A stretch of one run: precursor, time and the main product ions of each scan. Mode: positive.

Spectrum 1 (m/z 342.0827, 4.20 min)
| m/z | rel. int. |
|---|---|
| 105.0285 | 703 |
| 106.0298 | 66 |
| 149.0566 | 999 |
| 150.0611 | 70 |
| 163.0738 | 186 |
| 212.9846 | 42 |
| 220.9855 | 44 |
| 238.9991 | 155 |
| 257.0137 | 45 |
| 265.0164 | 124 |
| 266.0174 | 49 |
| 267.0151 | 82 |
| 281.0327 | 71 |
| 283.0274 | 812 |
| 284.0262 | 119 |
| 285.0272 | 131 |
| 340.1153 | 99 |
| 342.0818 | 180 |

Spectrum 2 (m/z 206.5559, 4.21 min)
| m/z | rel. int. |
|---|---|
| 84.9541 | 96 |
| 105.0278 | 999 |
| 160.9893 | 126 |
| 172.0258 | 85 |
| 172.0492 | 96 |
| 178.9979 | 120 |
| 180.0053 | 67 |
| 190.1665 | 55 |
| 194.9776 | 64 |
| 195.0457 | 207 |
| 197.0129 | 73 |
| 200.9826 | 67 |
| 203.1397 | 73 |
| 204.0515 | 146 |
| 204.9682 | 64 |

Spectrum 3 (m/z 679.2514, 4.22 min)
| m/z | rel. int. |
|---|---|
| 337.1056 | 618 |
| 338.1116 | 142 |
| 363.1252 | 56 |
| 365.1362 | 999 |
| 366.1384 | 258 |
| 677.4539 | 45 |

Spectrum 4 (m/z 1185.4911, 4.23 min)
| m/z | rel. int. |
|---|---|
| 177.1079 | 17 |
| 299.1934 | 21 |
| 443.2595 | 17 |
| 564.3179 | 17 |
| 793.0658 | 24 |
| 825.3682 | 34 |
| 867.2895 | 20 |
| 888.0890 | 24 |
| 945.4379 | 26 |
| 946.4363 | 24 |
| 1005.4341 | 48 |
| 1025.6632 | 28 |
| 1045.5383 | 17 |
| 1065.4504 | 76 |
| 1125.4452 | 65 |
| 1125.5115 | 23 |
| 1126.4745 | 35 |
| 1185.4912 | 999 |

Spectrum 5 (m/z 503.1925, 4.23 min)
| m/z | rel. int. |
|---|---|
| 105.0276 | 43 |
| 149.0298 | 41 |
| 149.0576 | 999 |
| 150.0609 | 74 |
| 193.0837 | 277 |
| 337.1277 | 146 |
| 501.2765 | 59 |
| 501.3192 | 76 |

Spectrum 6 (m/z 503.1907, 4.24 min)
| m/z | rel. int. |
|---|---|
| 105.0281 | 71 |
| 149.0568 | 999 |
| 150.0616 | 48 |
| 193.0861 | 166 |
| 293.0986 | 51 |
| 337.1260 | 114 |
| 501.3386 | 62 |

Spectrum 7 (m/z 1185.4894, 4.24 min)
| m/z | rel. int. |
|---|---|
| 373.7272 | 14 |
| 675.9023 | 17 |
| 810.2619 | 13 |
| 825.3566 | 19 |
| 885.3890 | 15 |
| 945.4029 | 33 |
| 946.4176 | 15 |
| 1005.4414 | 30 |
| 1006.4742 | 14 |
| 1059.1965 | 15 |
| 1065.4518 | 34 |
| 1066.4578 | 30 |
| 1119.6621 | 13 |
| 1125.4648 | 36 |
| 1125.5538 | 28 |
| 1126.4773 | 43 |
| 1127.4830 | 18 |
| 1185.4890 | 999 |

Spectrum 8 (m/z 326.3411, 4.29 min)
| m/z | rel. int. |
|---|---|
| 133.0818 | 20 |
| 141.1255 | 16 |
| 142.9050 | 18 |
| 151.0382 | 15 |
| 157.0827 | 23 |
| 175.0803 | 15 |
| 175.1134 | 18 |
| 196.9803 | 18 |
| 217.0743 | 15 |
| 234.0686 | 17 |
| 255.2267 | 16 |
| 279.2415 | 34 |
| 298.1512 | 20 |
| 305.2002 | 20 |
| 306.2336 | 16 |
| 313.1015 | 18 |
| 324.2283 | 15 |
| 326.3428 | 999 |

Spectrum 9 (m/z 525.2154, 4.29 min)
| m/z | rel. int. |
|---|---|
| 89.0542 | 32 |
| 119.0830 | 28 |
| 157.0816 | 45 |
| 161.1344 | 46 |
| 183.1380 | 37 |
| 199.1723 | 44 |
| 200.9371 | 27 |
| 211.1708 | 34 |
| 261.1106 | 37 |
| 289.2208 | 27 |
| 305.1035 | 141 |
| 388.2035 | 29 |
| 403.1793 | 33 |
| 409.1272 | 36 |
| 522.3067 | 30 |
| 523.2864 | 30 |
| 523.3228 | 41 |
| 525.2105 | 999 |

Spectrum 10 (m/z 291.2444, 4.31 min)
| m/z | rel. int. |
|---|---|
| 81.0650 | 88 |
| 87.0498 | 339 |
| 95.0725 | 88 |
| 109.0960 | 141 |
| 120.0395 | 813 |
| 135.1149 | 127 |
| 137.1020 | 124 |
| 138.0494 | 872 |
| 141.0992 | 333 |
| 142.1065 | 112 |
| 149.1279 | 150 |
| 179.0671 | 162 |
| 192.0745 | 88 |
| 197.0236 | 115 |
| 227.0146 | 94 |
| 231.2092 | 147 |
| 254.2838 | 97 |
| 291.2455 | 999 |

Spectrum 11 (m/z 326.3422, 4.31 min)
| m/z | rel. int. |
|---|---|
| 112.1111 | 11 |
| 137.1268 | 11 |
| 169.0807 | 14 |
| 169.1534 | 13 |
| 171.0360 | 16 |
| 181.0533 | 15 |
| 188.0687 | 19 |
| 199.1519 | 18 |
| 207.0960 | 11 |
| 215.1233 | 13 |
| 225.1132 | 12 |
| 237.1581 | 13 |
| 249.1859 | 13 |
| 268.2655 | 12 |
| 293.2148 | 11 |
| 308.2175 | 14 |
| 309.1676 | 16 |
| 326.3415 | 999 |

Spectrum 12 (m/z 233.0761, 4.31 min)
| m/z | rel. int. |
|---|---|
| 105.0323 | 127 |
| 149.9391 | 54 |
| 188.9226 | 52 |
| 196.9975 | 70 |
| 209.0669 | 83 |
| 215.0212 | 83 |
| 217.0601 | 60 |
| 217.1872 | 65 |
| 223.9677 | 65 |
| 233.0764 | 999 |

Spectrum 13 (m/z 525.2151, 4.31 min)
| m/z | rel. int. |
|---|---|
| 125.0985 | 38 |
| 143.1034 | 57 |
| 193.1602 | 59 |
| 211.2040 | 35 |
| 225.1748 | 38 |
| 262.1143 | 37 |
| 295.2082 | 36 |
| 305.0999 | 93 |
| 329.8856 | 36 |
| 330.1762 | 36 |
| 345.3186 | 35 |
| 409.1231 | 83 |
| 467.2702 | 63 |
| 522.2874 | 35 |
| 522.3401 | 47 |
| 523.1603 | 53 |
| 523.3189 | 85 |
| 525.2106 | 999 |

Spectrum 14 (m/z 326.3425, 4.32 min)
| m/z | rel. int. |
|---|---|
| 109.0963 | 29 |
| 111.1180 | 24 |
| 124.0798 | 15 |
| 135.1104 | 16 |
| 172.1372 | 21 |
| 181.1187 | 14 |
| 184.1366 | 14 |
| 185.0854 | 19 |
| 188.0714 | 33 |
| 208.0151 | 15 |
| 219.2093 | 16 |
| 232.1152 | 14 |
| 266.9984 | 14 |
| 267.0580 | 14 |
| 268.2684 | 17 |
| 289.1980 | 15 |
| 315.1503 | 18 |
| 326.3411 | 999 |

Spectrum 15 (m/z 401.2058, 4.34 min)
| m/z | rel. int. |
|---|---|
| 119.0824 | 39 |
| 128.1073 | 35 |
| 133.9713 | 39 |
| 219.1364 | 34 |
| 241.1480 | 34 |
| 242.1099 | 34 |
| 255.1954 | 38 |
| 289.0869 | 34 |
| 298.2431 | 39 |
| 310.1862 | 34 |
| 334.1732 | 34 |
| 340.6902 | 36 |
| 345.1438 | 46 |
| 346.1509 | 63 |
| 372.2141 | 54 |
| 399.1924 | 41 |
| 399.3165 | 119 |
| 401.2069 | 999 |

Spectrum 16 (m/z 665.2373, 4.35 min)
| m/z | rel. int. |
|---|---|
| 337.1037 | 603 |
| 338.1074 | 147 |
| 351.1195 | 999 |
| 352.1272 | 226 |

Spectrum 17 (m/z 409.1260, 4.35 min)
| m/z | rel. int. |
|---|---|
| 143.0270 | 51 |
| 149.0262 | 53 |
| 187.0301 | 76 |
| 215.1000 | 53 |
| 216.1142 | 69 |
| 217.1131 | 60 |
| 221.1703 | 76 |
| 235.2054 | 69 |
| 258.0369 | 69 |
| 286.1578 | 53 |
| 299.0813 | 78 |
| 345.0240 | 67 |
| 345.1750 | 83 |
| 361.2453 | 55 |
| 367.1844 | 64 |
| 407.1339 | 143 |
| 407.2724 | 97 |
| 409.1277 | 999 |

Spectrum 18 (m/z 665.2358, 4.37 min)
| m/z | rel. int. |
|---|---|
| 337.1055 | 959 |
| 338.1112 | 162 |
| 339.1138 | 40 |
| 351.1199 | 999 |
| 352.1218 | 280 |
| 353.1267 | 69 |
| 663.4415 | 59 |

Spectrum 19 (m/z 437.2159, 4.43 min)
| m/z | rel. int. |
|---|---|
| 97.0988 | 69 |
| 101.0553 | 83 |
| 149.0924 | 78 |
| 155.0928 | 69 |
| 193.0973 | 76 |
| 195.0662 | 66 |
| 241.1979 | 83 |
| 260.1310 | 66 |
| 263.0935 | 88 |
| 301.0408 | 76 |
| 311.1216 | 73 |
| 359.7019 | 78 |
| 379.6653 | 73 |
| 388.1724 | 88 |
| 417.2871 | 76 |
| 435.2336 | 130 |
| 435.2741 | 189 |
| 437.2138 | 999 |

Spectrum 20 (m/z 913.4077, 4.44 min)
| m/z | rel. int. |
|---|---|
| 109.1016 | 77 |
| 127.1028 | 79 |
| 148.0800 | 95 |
| 170.1073 | 79 |
| 220.1229 | 79 |
| 429.3126 | 82 |
| 501.2953 | 79 |
| 530.3177 | 92 |
| 570.2933 | 79 |
| 619.3795 | 71 |
| 621.3908 | 71 |
| 644.0094 | 92 |
| 666.2545 | 143 |
| 713.4415 | 95 |
| 793.4023 | 124 |
| 853.3908 | 217 |
| 877.6594 | 74 |
| 913.4053 | 999 |

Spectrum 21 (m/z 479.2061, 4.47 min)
| m/z | rel. int. |
|---|---|
| 97.0941 | 55 |
| 131.0808 | 45 |
| 151.1110 | 46 |
| 177.1652 | 64 |
| 178.1377 | 46 |
| 225.2173 | 48 |
| 253.9837 | 45 |
| 267.1592 | 60 |
| 317.1785 | 52 |
| 331.0830 | 46 |
| 385.1586 | 46 |
| 445.2955 | 63 |
| 462.3098 | 48 |
| 476.3014 | 64 |
| 477.2474 | 63 |
| 477.2837 | 139 |
| 477.3208 | 64 |
| 479.2038 | 999 |

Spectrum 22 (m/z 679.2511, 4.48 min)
| m/z | rel. int. |
|---|---|
| 337.1058 | 999 |
| 338.1084 | 200 |
| 365.1363 | 557 |
| 366.1375 | 161 |

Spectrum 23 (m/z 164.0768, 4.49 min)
| m/z | rel. int. |
|---|---|
| 105.0289 | 999 |
| 106.0342 | 124 |
| 164.0775 | 484 |

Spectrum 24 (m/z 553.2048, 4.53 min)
| m/z | rel. int. |
|---|---|
| 124.0773 | 18 |
| 221.0788 | 12 |
| 232.1322 | 13 |
| 233.0800 | 16 |
| 263.1298 | 12 |
| 333.0963 | 82 |
| 334.1031 | 31 |
| 355.1750 | 12 |
| 388.2949 | 17 |
| 431.1698 | 19 |
| 493.2573 | 17 |
| 549.8096 | 27 |
| 550.3242 | 16 |
| 551.3155 | 110 |
| 551.3724 | 14 |
| 551.5623 | 24 |
| 551.6545 | 61 |
| 553.2037 | 999 |

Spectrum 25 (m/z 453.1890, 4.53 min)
| m/z | rel. int. |
|---|---|
| 80.0469 | 48 |
| 149.0946 | 55 |
| 155.0659 | 37 |
| 219.1437 | 37 |
| 242.1343 | 49 |
| 249.1230 | 58 |
| 331.1492 | 38 |
| 348.1903 | 65 |
| 349.1931 | 42 |
| 428.1361 | 46 |
| 432.2822 | 37 |
| 433.3168 | 39 |
| 436.2767 | 37 |
| 437.3456 | 72 |
| 439.3440 | 37 |
| 446.2563 | 39 |
| 451.3129 | 37 |
| 453.1874 | 999 |

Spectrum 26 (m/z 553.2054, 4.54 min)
| m/z | rel. int. |
|---|---|
| 89.0541 | 26 |
| 133.0817 | 16 |
| 143.1040 | 13 |
| 155.0949 | 11 |
| 165.1292 | 14 |
| 166.0975 | 12 |
| 237.2166 | 14 |
| 245.1392 | 24 |
| 333.0965 | 42 |
| 388.3052 | 24 |
| 431.1685 | 38 |
| 432.1685 | 15 |
| 550.3084 | 30 |
| 550.3621 | 11 |
| 551.3232 | 133 |
| 551.5691 | 23 |
| 551.6555 | 85 |
| 553.2056 | 999 |

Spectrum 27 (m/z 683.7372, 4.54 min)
| m/z | rel. int. |
|---|---|
| 89.0550 | 52 |
| 133.0842 | 31 |
| 177.1091 | 45 |
| 254.1413 | 33 |
| 337.1049 | 138 |
| 338.1063 | 198 |
| 347.1830 | 44 |
| 365.1384 | 323 |
| 366.1407 | 303 |
| 367.1403 | 59 |
| 533.4285 | 32 |
| 663.2301 | 29 |
| 680.4659 | 69 |
| 681.3995 | 100 |
| 681.4689 | 36 |
| 681.7328 | 124 |
| 682.0720 | 156 |
| 683.7345 | 999 |

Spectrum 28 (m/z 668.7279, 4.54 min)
| m/z | rel. int. |
|---|---|
| 80.0478 | 29 |
| 87.0383 | 37 |
| 89.0547 | 103 |
| 133.0818 | 76 |
| 155.0994 | 29 |
| 166.0884 | 35 |
| 177.1110 | 83 |
| 221.1307 | 34 |
| 247.2076 | 31 |
| 309.1715 | 31 |
| 363.1712 | 44 |
| 365.1362 | 52 |
| 451.2253 | 35 |
| 665.4096 | 30 |
| 666.7093 | 73 |
| 666.9202 | 30 |
| 667.0705 | 172 |
| 668.7259 | 999 |

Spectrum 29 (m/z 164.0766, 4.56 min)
| m/z | rel. int. |
|---|---|
| 105.0291 | 999 |
| 106.0320 | 114 |
| 164.0760 | 422 |

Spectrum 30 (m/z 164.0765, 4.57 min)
| m/z | rel. int. |
|---|---|
| 105.0292 | 999 |
| 106.0322 | 98 |
| 164.0761 | 363 |

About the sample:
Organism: Homo sapiens
Instrument: maXis
Study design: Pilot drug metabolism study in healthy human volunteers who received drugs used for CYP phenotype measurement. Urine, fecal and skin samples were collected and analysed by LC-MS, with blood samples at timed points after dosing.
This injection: material: skin; clinical group: healthy
Dataset: DrugMetabolism
Tags: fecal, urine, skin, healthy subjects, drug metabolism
